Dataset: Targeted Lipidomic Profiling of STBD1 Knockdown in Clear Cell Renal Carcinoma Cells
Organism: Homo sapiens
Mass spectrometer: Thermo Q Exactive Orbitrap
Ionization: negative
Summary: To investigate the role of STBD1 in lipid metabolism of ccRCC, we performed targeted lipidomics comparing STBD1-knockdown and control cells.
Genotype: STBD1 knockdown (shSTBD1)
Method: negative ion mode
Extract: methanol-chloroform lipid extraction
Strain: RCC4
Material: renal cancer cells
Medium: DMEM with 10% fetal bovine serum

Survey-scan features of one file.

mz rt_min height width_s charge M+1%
714.6546 15.16 2.7e5 7 1 44
1399.9646 15.49 3.1e5 11 1 86
1425.9810 15.51 6.3e5 10 1 83
1447.9627 15.51 2.2e5 10 1 78
1451.9963 15.57 5.1e5 10 1 96
1473.9784 15.57 2.0e5 10 1 75
1427.9963 15.81 8.7e5 8 1 89
1449.9785 15.81 3.2e5 10 1 84
1401.9802 15.81 2.7e5 10 1 83
1454.0120 15.84 1.0e6 8 1 93
1475.9939 15.84 3.6e5 8 1 81
1430.0113 16.06 3.6e5 10 1 84
1456.0271 16.08 5.2e5 10 1 87
1403.9957 16.08 3.6e5 10 1 81
293.1762 16.60 4.9e5 302 - -
316.9481 16.79 5.4e5 14 - -
248.9609 16.79 4.1e5 13 1 6
452.9233 16.79 3.7e5 58 - -
384.9357 16.79 3.6e5 53 1 7
306.9195 17.10 2.0e5 268 - -
311.2021 17.10 2.0e5 309 - -
207.8365 20.28 1.9e5 108 - -
205.8394 20.28 1.9e5 109 - -
248.9733 20.39 1.3e7 29 - -
231.9315 20.41 1.9e5 22 - -
442.8945 20.47 2.5e5 46 - -
374.9069 20.47 2.1e5 89 - -
249.9774 20.50 6.5e5 32 - -
646.8568 20.50 3.2e5 11 - -
578.8695 20.50 3.1e5 13 1 11
510.8818 20.50 3.0e5 21 - -
235.9260 20.50 2.8e5 21 - -
714.8443 20.50 2.7e5 11 1 14
833.7949 20.52 2.0e6 5 1 60
947.7717 20.52 9.2e5 5 1 66
823.7664 20.52 7.2e5 6 1 55
850.7847 20.52 7.2e5 6 1 55
604.8723 20.52 2.3e5 10 - -
782.8318 20.52 2.1e5 11 1 20
672.8597 20.52 1.8e5 11 - -
740.8472 20.52 1.8e5 11 - -
588.8983 20.55 1.3e6 14 1 10
520.9106 20.55 1.3e6 13 1 11
452.9233 20.55 1.2e6 13 1 9
316.9482 20.55 9.8e5 16 1 7
384.9357 20.55 9.0e5 14 1 8
248.9612 20.55 7.4e5 13 1 8
996.8233 20.55 2.5e5 11 1 19
656.8857 20.57 9.4e5 13 1 14
724.8732 20.57 8.9e5 13 1 13
792.8608 20.57 7.1e5 13 1 12
860.8483 20.57 5.5e5 11 1 18
928.8359 20.57 4.0e5 11 1 16
730.8302 20.65 1.8e5 10 1 18
215.8683 22.40 2.2e5 6 - -
249.9780 22.73 3.0e6 6 - -
336.8589 22.73 2.8e6 5 - -
377.8621 22.73 2.3e6 5 - -
235.9259 22.73 2.2e6 6 - -
231.9314 22.73 1.5e6 6 - -
225.8970 22.73 9.3e5 6 - -
239.9492 22.73 8.5e5 6 - -
326.8302 22.73 7.1e5 8 - -
308.8640 22.73 4.1e5 8 - -
215.8682 22.73 3.8e5 6 - -
206.9722 22.73 3.6e5 6 - -
207.9307 22.73 3.2e5 8 - -
217.8653 22.73 2.7e5 6 - -
241.9464 22.73 2.4e5 8 - -
328.8270 22.73 2.0e5 10 - -
207.9182 22.73 2.0e5 10 - -
